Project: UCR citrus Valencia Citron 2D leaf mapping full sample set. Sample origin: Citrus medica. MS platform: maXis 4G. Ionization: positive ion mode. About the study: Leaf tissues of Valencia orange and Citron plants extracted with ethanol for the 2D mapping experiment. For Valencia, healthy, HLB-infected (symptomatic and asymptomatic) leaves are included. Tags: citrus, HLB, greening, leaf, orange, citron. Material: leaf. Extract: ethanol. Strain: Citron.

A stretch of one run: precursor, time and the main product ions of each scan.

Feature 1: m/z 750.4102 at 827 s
m/z        Relative
709.3818   1000
711.3823   416
710.3843   395
712.3856   171
693.3479   82

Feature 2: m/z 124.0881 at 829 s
m/z        Relative
124.0881   1000
83.0565    13

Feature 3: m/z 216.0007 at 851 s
m/z        Relative
173.9922   1000
87.9772    397
179.9846   108
175.9873   105
213.1150   72
184.9742   59
192.0031   59
173.9683   49

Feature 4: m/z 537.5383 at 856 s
m/z        Relative
282.2818   1000
537.5391   516
299.3033   229
283.2857   188
281.2987   111
300.3135   57
253.2799   48

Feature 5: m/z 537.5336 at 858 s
m/z        Relative
282.2772   1000
283.2900   155
299.3181   101
181.0819   92
237.9808   92
281.2948   87
134.9956   77
251.9830   61
365.1393   56
186.9075   54
295.9006   52
519.5420   52
535.2428   52
397.1698   47
299.3507   45
408.9137   42
498.9530   42

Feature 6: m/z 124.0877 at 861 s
m/z        Relative
124.0871   1000
107.0618   12

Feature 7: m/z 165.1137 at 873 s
m/z        Relative
165.1149   1000
123.9615   183
148.0849   164
125.0996   137
149.0844   118
124.0896   95
133.9591   92
107.0584   84
123.0925   76
126.0772   46

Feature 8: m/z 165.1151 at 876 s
m/z        Relative
165.1140   1000
148.0892   232
124.0907   190
122.0754   102
149.0807   102
91.0556    81
96.9166    54

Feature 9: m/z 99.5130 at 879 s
m/z        Relative
97.0114    1000
98.0084    508
88.0048    438
89.0030    422
97.1305    61
78.9978    59
84.9439    53
84.9934    53
93.0003    51
74.9378    45

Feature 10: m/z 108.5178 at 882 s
m/z        Relative
87.0043    1000
98.0130    341
86.0050    332
77.9995    329
96.0103    171
87.0517    132
106.0158   108
97.0110    96
104.0168   96
95.0098    90
105.0163   78
97.9539    75
105.9442   57

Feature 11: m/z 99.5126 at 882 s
m/z        Relative
87.0040    1000
96.0091    617
97.0106    613
88.0042    396
98.0085    156
75.9486    148
79.0010    130
79.9994    122
83.9978    109
92.9489    65

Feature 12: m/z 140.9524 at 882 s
m/z        Relative
140.9505   1000
90.9495    63
109.0022   54
128.9503   49
112.9637   45
97.9681    43
126.0444   43
119.9497   42
133.9478   42
84.9595    40
117.9544   40
130.9672   40
102.9476   38
113.9643   38
114.9850   38
115.9621   36
118.9660   36
106.9419   27

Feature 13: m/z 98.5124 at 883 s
m/z        Relative
87.0046    1000
96.0098    768
88.0055    307
77.9993    152
86.0076    147
88.0284    93
95.0130    88
92.0039    72

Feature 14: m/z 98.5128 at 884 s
m/z        Relative
87.0045    1000
96.0095    757
97.0100    281
95.0116    180
77.9991    160
90.9477    103
86.0099    100
88.0023    60
93.9578    52
82.9985    47

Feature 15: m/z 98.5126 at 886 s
m/z        Relative
87.0051    1000
96.0094    603
97.0086    325
88.0097    73
82.9956    45

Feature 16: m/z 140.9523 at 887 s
m/z        Relative
140.9535   1000
98.9738    186
131.9774   117
130.9676   114
118.9439   107
108.9571   103
102.9491   86
115.9636   86
125.9618   86
112.9545   83
131.9576   83
133.9521   76
111.9699   72
116.9844   72
135.0011   62
100.9455   55
128.9934   52

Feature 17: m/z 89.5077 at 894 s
m/z        Relative
87.0045    1000
86.0071    105
77.9998    58

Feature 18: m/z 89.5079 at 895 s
m/z        Relative
87.0047    1000
77.9995    110
86.0070    64

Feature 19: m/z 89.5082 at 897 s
m/z        Relative
87.0050    1000
77.9984    216
77.0013    85
86.9479    67

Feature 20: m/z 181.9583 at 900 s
m/z        Relative
141.9613   1000
159.9701   791
113.9649   405
131.9782   310
97.9678    262
130.9673   230
173.9849   126
89.9415    115
106.9473   101
124.9544   99
160.9702   94
157.9668   92
90.9467    85
143.9642   76
148.9765   71
128.9405   69
130.9492   67
149.0677   67
96.9732    64
116.9894   62
74.9547    57
111.9672   57

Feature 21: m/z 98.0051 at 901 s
m/z        Relative
87.0053    1000
96.0095    438
88.0045    211
90.9501    88
78.0004    82
86.0070    75
95.0134    62
98.0061    45
77.0010    43
